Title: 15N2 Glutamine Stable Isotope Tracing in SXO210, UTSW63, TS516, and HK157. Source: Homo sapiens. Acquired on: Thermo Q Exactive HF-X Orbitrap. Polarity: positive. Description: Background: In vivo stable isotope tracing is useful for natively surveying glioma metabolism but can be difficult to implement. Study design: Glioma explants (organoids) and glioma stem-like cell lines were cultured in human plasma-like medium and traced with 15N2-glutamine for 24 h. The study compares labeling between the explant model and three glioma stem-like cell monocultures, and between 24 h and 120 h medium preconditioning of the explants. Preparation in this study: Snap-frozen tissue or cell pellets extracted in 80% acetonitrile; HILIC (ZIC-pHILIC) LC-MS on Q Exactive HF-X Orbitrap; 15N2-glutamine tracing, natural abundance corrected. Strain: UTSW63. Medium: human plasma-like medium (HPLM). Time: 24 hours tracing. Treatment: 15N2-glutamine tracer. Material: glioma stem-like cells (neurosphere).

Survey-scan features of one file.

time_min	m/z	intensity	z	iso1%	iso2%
12.87	473.899	1.9e4	-	-	-
12.87	235.080	1.9e4	-	-	-
12.89	140.985	1.5e5	-	-	-
12.89	454.867	3.0e4	-	-	-
12.89	105.042	2.9e4	-	-	-
12.89	540.328	2.8e4	-	-	-
12.91	456.811	3.5e4	-	-	-
12.91	240.094	3.2e4	-	-	-
12.91	606.366	2.8e4	-	-	-
12.91	313.174	2.7e4	-	-	-
12.93	292.934	2.8e4	-	-	-
12.93	276.195	2.8e4	-	-	-
12.93	584.352	2.3e4	-	-	-
12.95	314.917	1.0e5	-	-	-
12.95	254.979	7.2e4	-	-	-
12.95	122.078	6.2e4	-	-	-
12.95	172.975	5.8e4	-	-	-
12.95	122.086	3.9e4	-	-	-
12.95	281.050	3.4e4	-	-	-
12.95	650.391	3.3e4	-	-	-
12.95	193.133	3.0e4	-	-	-
12.95	195.087	2.9e4	-	-	-
12.95	104.107	2.3e4	-	-	-
12.95	139.075	2.3e4	-	-	-
12.97	126.970	2.1e5	-	-	-
12.97	270.953	4.6e4	-	-	-
12.97	149.059	3.7e4	-	-	-
12.97	246.889	3.2e4	-	-	-
12.97	134.117	2.9e4	-	-	-
12.97	299.923	2.8e4	-	-	-
12.97	328.160	2.6e4	-	-	-
12.97	553.828	2.2e4	-	-	-
12.97	160.096	2.2e4	-	-	-
12.97	153.980	2.0e4	-	-	-
12.97	258.951	1.9e4	-	-	-
12.99	100.075	6.9e4	-	-	-
12.99	159.112	3.2e4	-	-	-
12.99	129.102	3.2e4	-	-	-
12.99	82.026	3.1e4	-	-	-
12.99	122.088	2.9e4	-	-	-
12.99	96.063	2.8e4	-	-	-
12.99	85.051	2.2e4	-	-	-
12.99	372.070	1.9e4	-	-	-
12.99	94.065	1.8e4	-	-	-
13.01	250.024	1.1e5	-	-	-
13.01	232.060	4.1e4	-	-	-
13.01	381.078	2.9e4	-	-	-
13.01	228.195	2.3e4	-	-	-
13.03	143.106	2.8e4	-	-	-
13.04	122.106	6.6e4	-	-	-
13.04	383.216	3.8e4	-	-	-
13.04	356.068	2.2e4	-	-	-
13.04	470.841	2.2e4	-	-	-
13.04	476.795	2.0e4	-	-	-
13.04	436.896	2.0e4	-	-	-
13.06	274.943	3.2e4	-	-	-
13.06	85.028	2.1e4	-	-	-
13.06	357.065	1.8e4	-	-	-
13.08	252.048	3.3e4	-	-	-
13.08	318.932	3.2e4	-	-	-
13.08	142.122	2.0e4	-	-	-
13.08	316.954	2.0e4	-	-	-
13.10	120.065	3.0e4	-	-	-
13.10	115.094	3.0e4	-	-	-
13.12	153.063	5.3e4	-	-	-
13.12	510.821	2.1e4	-	-	-
13.12	276.907	2.1e4	-	-	-
13.14	136.061	1.7e5	-	-	-
13.14	310.200	4.8e4	-	-	-
13.14	94.045	4.6e4	-	-	-
13.14	294.876	3.0e4	-	-	-
13.14	220.925	2.9e4	-	-	-
13.14	167.110	2.4e4	-	-	-
13.14	722.741	2.3e4	-	-	-
13.14	121.101	2.3e4	-	-	-
13.14	692.772	2.3e4	-	-	-
13.14	379.899	2.0e4	-	-	-
13.16	468.853	2.7e5	-	-	-
13.16	335.944	2.0e5	-	-	-
13.16	237.115	5.4e4	-	-	-
13.16	122.086	4.4e4	-	-	-
13.16	123.079	2.3e4	-	-	-
13.16	478.874	2.0e4	-	-	-
13.18	256.983	7.5e4	-	-	-
13.18	75.056	5.2e4	-	-	-
13.18	314.145	5.1e4	-	-	-
13.18	352.936	4.5e4	-	-	-
13.18	418.891	4.4e4	-	-	-
13.18	228.231	3.9e4	-	-	-
13.18	207.158	3.7e4	-	-	-
13.18	110.060	3.7e4	-	-	-
13.18	388.225	2.4e4	-	-	-
13.18	290.883	2.1e4	-	-	-
13.18	422.862	2.1e4	-	-	-
13.20	90.074	5.1e4	-	-	-
13.20	297.099	3.2e4	-	-	-
13.20	250.926	2.6e4	-	-	-
13.20	558.810	2.4e4	-	-	-
13.20	131.117	2.3e4	-	-	-
13.20	221.071	2.3e4	-	-	-
13.20	466.140	2.1e4	-	-	-
13.22	122.106	7.2e4	-	-	-
13.22	393.907	3.5e4	-	-	-
13.22	826.715	3.0e4	-	-	-
13.22	193.133	2.5e4	-	-	-
13.22	171.132	2.4e4	-	-	-
13.22	356.891	1.9e4	-	-	-
13.22	111.080	1.9e4	-	-	-
13.22	416.912	1.8e4	-	-	-
13.24	166.107	2.6e5	-	-	-
13.24	434.866	3.7e4	-	-	-
13.24	263.081	2.4e4	-	-	-
13.24	239.138	2.1e4	-	-	-
13.26	145.097	4.8e4	-	-	-
13.26	371.117	3.2e4	-	-	-
13.26	124.024	2.2e4	-	-	-
13.28	213.098	9.6e4	-	-	-
13.28	334.960	8.5e4	-	-	-
13.28	140.001	7.9e4	-	-	-
13.28	224.797	7.6e4	-	-	-
13.28	293.003	6.5e4	-	-	-
13.28	224.908	5.1e4	-	-	-
13.28	281.037	3.6e4	-	-	-
13.28	169.133	3.5e4	-	-	-
13.28	245.070	3.1e4	-	-	-
13.28	89.079	3.0e4	-	-	-
13.28	132.084	2.7e4	-	-	-
13.28	107.085	2.4e4	-	-	-
13.28	476.796	2.1e4	-	-	-
13.30	340.949	7.7e4	-	-	-
13.30	125.107	4.1e4	-	-	-
13.30	388.991	3.8e4	-	-	-
13.30	365.206	3.6e4	-	-	-
13.30	494.848	3.4e4	-	-	-
13.30	158.921	3.2e4	-	-	-
13.30	247.003	3.1e4	-	-	-
13.30	391.283	3.0e4	-	-	-
13.30	104.107	2.7e4	-	-	-
13.30	439.840	2.5e4	-	-	-
13.30	300.940	1.8e4	-	-	-
13.32	129.065	4.0e4	-	-	-
13.32	526.811	3.8e4	-	-	-
13.32	143.106	3.3e4	-	-	-
13.32	260.906	2.8e4	-	-	-
13.32	101.059	2.0e4	-	-	-
13.34	122.107	5.6e4	-	-	-
13.34	175.077	4.9e4	-	-	-
13.34	542.813	3.4e4	-	-	-
13.34	148.060	2.9e4	-	-	-
13.34	222.087	2.5e4	-	-	-
13.34	354.909	2.0e4	-	-	-
13.34	606.367	1.9e4	-	-	-
13.36	175.162	6.5e4	-	-	-
13.36	137.070	4.9e4	-	-	-
13.36	228.195	3.6e4	-	-	-
13.36	194.102	3.5e4	-	-	-
13.36	139.050	3.4e4	-	-	-
13.36	175.106	2.7e4	-	-	-
13.36	205.068	2.3e4	-	-	-
13.36	127.086	1.8e4	-	-	-
13.38	453.879	6.6e4	-	-	-
13.38	200.967	5.7e4	-	-	-
13.38	470.850	5.7e4	-	-	-
13.38	169.001	3.4e4	-	-	-
13.38	122.088	2.6e4	-	-	-
13.38	275.923	2.6e4	-	-	-
13.38	197.100	2.2e4	-	-	-
13.40	315.078	7.2e4	-	-	-
13.40	130.097	6.9e4	-	-	-
13.40	139.111	6.4e4	-	-	-
13.40	394.875	5.1e4	-	-	-
13.40	158.154	4.9e4	-	-	-
13.40	262.110	3.6e4	-	-	-
13.40	157.097	3.5e4	-	-	-
13.40	449.112	3.5e4	-	-	-
13.40	486.824	2.4e4	-	-	-
13.41	454.813	1.4e5	-	-	-
13.41	193.001	1.2e5	-	-	-
13.41	158.092	7.3e4	-	-	-
13.41	316.954	4.6e4	-	-	-
13.41	165.990	3.6e4	-	-	-
13.41	257.932	2.6e4	-	-	-
13.41	294.917	2.4e4	-	-	-
13.41	512.771	1.9e4	-	-	-
13.43	176.115	1.2e5	-	-	-
13.43	403.178	5.0e4	-	-	-
13.43	336.943	3.7e4	-	-	-
13.43	195.122	3.3e4	-	-	-
13.43	175.131	3.1e4	-	-	-
13.43	372.070	2.1e4	-	-	-
13.43	466.139	2.1e4	-	-	-
13.45	175.122	9.3e4	-	-	-
13.45	190.107	8.9e4	-	-	-
13.45	296.925	7.7e4	-	-	-
13.45	156.990	4.5e4	-	-	-
13.45	82.945	3.1e4	-	-	-
13.45	328.160	2.1e4	-	-	-
13.47	406.849	7.5e4	-	-	-
13.47	164.091	4.8e4	-	-	-
13.47	394.946	4.2e4	-	-	-
